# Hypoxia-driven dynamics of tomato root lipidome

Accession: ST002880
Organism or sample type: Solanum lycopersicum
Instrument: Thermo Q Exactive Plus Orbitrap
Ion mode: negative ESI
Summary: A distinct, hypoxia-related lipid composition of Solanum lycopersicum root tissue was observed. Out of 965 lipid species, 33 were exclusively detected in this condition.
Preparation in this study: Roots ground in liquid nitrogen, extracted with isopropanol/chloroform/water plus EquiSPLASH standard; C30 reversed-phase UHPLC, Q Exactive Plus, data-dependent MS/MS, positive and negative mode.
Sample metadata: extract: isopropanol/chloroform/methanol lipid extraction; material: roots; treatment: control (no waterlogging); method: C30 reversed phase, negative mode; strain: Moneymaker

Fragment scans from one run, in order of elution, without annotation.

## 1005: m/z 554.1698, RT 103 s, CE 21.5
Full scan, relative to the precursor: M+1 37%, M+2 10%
mass/charge = 100.9323 115.9193 158.9744
I(rel) = 161 312 1000

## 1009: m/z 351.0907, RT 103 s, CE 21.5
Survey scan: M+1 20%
mass/charge = 96.9584 99.9244 131.9144 235.8664 286.1720 324.3430 351.0890
I(rel) = 126 359 1000 30 31 41 86

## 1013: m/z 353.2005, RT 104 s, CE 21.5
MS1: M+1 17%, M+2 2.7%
mass/charge = 353.1112 353.2005 353.2712 353.2919
I(rel) = 6 1000 6 6

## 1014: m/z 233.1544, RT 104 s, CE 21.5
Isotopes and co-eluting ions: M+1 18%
mass/charge = 83.0486 233.1544
I(rel) = 5 1000

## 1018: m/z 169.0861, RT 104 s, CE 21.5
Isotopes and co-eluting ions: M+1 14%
mass/charge = 71.0489 125.0591 125.0958 169.0862
I(rel) = 82 56 1000 386

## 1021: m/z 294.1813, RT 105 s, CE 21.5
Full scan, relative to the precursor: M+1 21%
mass/charge = 71.0123 96.9588 200.8583 221.1520 222.1573 236.1050 237.1087 244.8651 276.2052 294.1823
I(rel) = 12 10 22 30 82 31 101 7 17 1000

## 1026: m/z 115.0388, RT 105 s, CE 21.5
mass/charge = 68.9943 97.9300 99.9243
I(rel) = 71 89 1000

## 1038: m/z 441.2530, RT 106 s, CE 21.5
mass/charge = 52.0613 56.9958 99.0073 112.9837 293.1787 334.1691 335.1743 395.1892 441.2527
I(rel) = 6 6 10 7 49 10 60 11 1000

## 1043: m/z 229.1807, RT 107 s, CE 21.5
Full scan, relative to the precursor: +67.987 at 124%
mass/charge = 55.9505 59.0122 98.9867 99.9246 112.9841 171.1399 182.9877 184.8630 196.9155 199.8505 211.1324 229.1805
I(rel) = 61 355 58 71 102 69 349 188 117 373 75 1000

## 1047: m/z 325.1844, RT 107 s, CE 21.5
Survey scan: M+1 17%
mass/charge = 325.1844 325.2343 325.2370 325.2660
I(rel) = 1000 12 14 6

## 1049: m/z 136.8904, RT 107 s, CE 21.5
mass/charge = 93.0332 136.8905
I(rel) = 90 1000

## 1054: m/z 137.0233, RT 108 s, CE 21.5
mass/charge = 51.0711 56.9844 72.0402 93.0330 93.0442 137.0234
I(rel) = 100 97 117 739 100 1000

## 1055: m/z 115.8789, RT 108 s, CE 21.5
mass/charge = 69.6916 99.9243 115.8793
I(rel) = 189 1000 60

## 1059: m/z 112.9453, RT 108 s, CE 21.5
mass/charge = 68.9942
I(rel) = 1000

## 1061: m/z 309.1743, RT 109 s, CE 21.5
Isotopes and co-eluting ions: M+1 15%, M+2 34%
mass/charge = 70.0040 309.1742
I(rel) = 11 1000

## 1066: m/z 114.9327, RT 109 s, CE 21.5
mass/charge = 68.9942 97.9301 99.9243 114.9327
I(rel) = 104 92 874 1000

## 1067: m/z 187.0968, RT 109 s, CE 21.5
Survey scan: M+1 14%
mass/charge = 70.9049 97.9302 98.9380 99.9240 113.9249 115.9192 116.9272 125.0959 126.0991 141.1267 142.8971 143.8979 158.8919 159.8928 169.0856 187.0968
I(rel) = 86 18 24 28 51 27 22 461 22 33 18 43 40 63 16 1000

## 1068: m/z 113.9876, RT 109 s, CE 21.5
mass/charge = 68.9942 69.9976 97.9298 113.9873
I(rel) = 1000 814 677 167

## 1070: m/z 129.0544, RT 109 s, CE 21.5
mass/charge = 84.9837 85.0280 96.0812 99.9242 129.0542
I(rel) = 290 373 192 1000 322

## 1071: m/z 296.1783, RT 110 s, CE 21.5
mass/charge = 115.9412 200.8585 296.1794
I(rel) = 15 14 1000

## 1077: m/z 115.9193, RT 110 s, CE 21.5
mass/charge = 70.4288 99.9243 115.9193
I(rel) = 26 106 1000

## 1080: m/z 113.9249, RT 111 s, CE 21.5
mass/charge = 68.9942 69.9976 97.9299 113.9249
I(rel) = 169 149 103 1000

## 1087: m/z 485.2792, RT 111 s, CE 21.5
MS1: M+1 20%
mass/charge = 53.9210 71.0104 71.0147 168.8208 485.2791
I(rel) = 55 34 22 9 1000

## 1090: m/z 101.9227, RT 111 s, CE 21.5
mass/charge = 99.9244 101.9226
I(rel) = 1000 429

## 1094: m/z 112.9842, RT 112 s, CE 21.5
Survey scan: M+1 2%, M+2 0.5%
mass/charge = 68.9942 112.9842
I(rel) = 1000 97

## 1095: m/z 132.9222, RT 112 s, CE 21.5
mass/charge = 100.9321 115.9194 116.9196 132.9222
I(rel) = 86 1000 41 196

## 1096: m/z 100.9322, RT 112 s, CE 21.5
mass/charge = 99.9244 100.9023 100.9247 100.9322 100.9655
I(rel) = 265 6 263 1000 8

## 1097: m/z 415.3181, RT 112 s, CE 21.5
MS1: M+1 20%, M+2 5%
mass/charge = 75.0075 102.0546 103.0021 163.8871 179.8818 311.3075 355.2956 369.3116 371.3277 415.3177
I(rel) = 88 1000 50 32 59 98 45 88 93 42

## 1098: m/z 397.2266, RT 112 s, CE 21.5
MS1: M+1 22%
mass/charge = 69.0290 69.0331 397.2267
I(rel) = 8 53 1000

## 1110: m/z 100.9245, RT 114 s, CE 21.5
mass/charge = 83.9292 100.9246
I(rel) = 17 1000

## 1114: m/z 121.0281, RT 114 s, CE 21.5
mass/charge = 61.5409 70.3807 70.3849 92.6826 94.0281 121.0282
I(rel) = 19 118 38 14 18 1000

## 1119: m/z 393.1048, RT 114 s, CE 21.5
mass/charge = 99.0595 101.0871 115.9186 116.9270 180.8897 199.0042 313.1470 393.0999
I(rel) = 49 53 77 221 1000 51 61 319

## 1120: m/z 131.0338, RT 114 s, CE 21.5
mass/charge = 85.0643 87.0436 98.9378 99.9243 113.9249 131.0339
I(rel) = 73 241 62 390 1000 73

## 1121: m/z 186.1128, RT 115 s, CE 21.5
mass/charge = 54.9485 61.9798 70.9233 70.9266 125.0958 139.8878 141.1264 142.8964 158.8922 176.0743 180.1546 186.1126
I(rel) = 37 39 249 70 805 59 50 51 131 42 42 1000

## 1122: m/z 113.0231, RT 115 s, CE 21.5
mass/charge = 68.9943
I(rel) = 1000

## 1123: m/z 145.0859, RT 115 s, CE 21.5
mass/charge = 99.9244 100.9322 101.9322 115.9194 116.9194 116.9273
I(rel) = 79 760 91 1000 104 53

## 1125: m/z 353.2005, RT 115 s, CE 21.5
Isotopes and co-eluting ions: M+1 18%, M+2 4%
mass/charge = 353.1093 353.2005 353.2715 353.2916
I(rel) = 6 1000 6 6

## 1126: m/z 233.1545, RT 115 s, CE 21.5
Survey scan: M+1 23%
mass/charge = 188.9418 233.1544
I(rel) = 6 1000

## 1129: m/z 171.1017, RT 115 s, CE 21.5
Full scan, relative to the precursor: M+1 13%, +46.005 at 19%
mass/charge = 80.9528 99.0803 109.0641 115.9195 127.0751 127.1116 136.8613 171.1018
I(rel) = 22 29 32 29 218 66 25 1000

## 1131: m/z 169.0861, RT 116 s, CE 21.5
mass/charge = 69.0837 69.0879 71.0485 92.9700 97.0647 125.0592 125.0959 169.0860
I(rel) = 158 712 87 30 44 46 1000 328
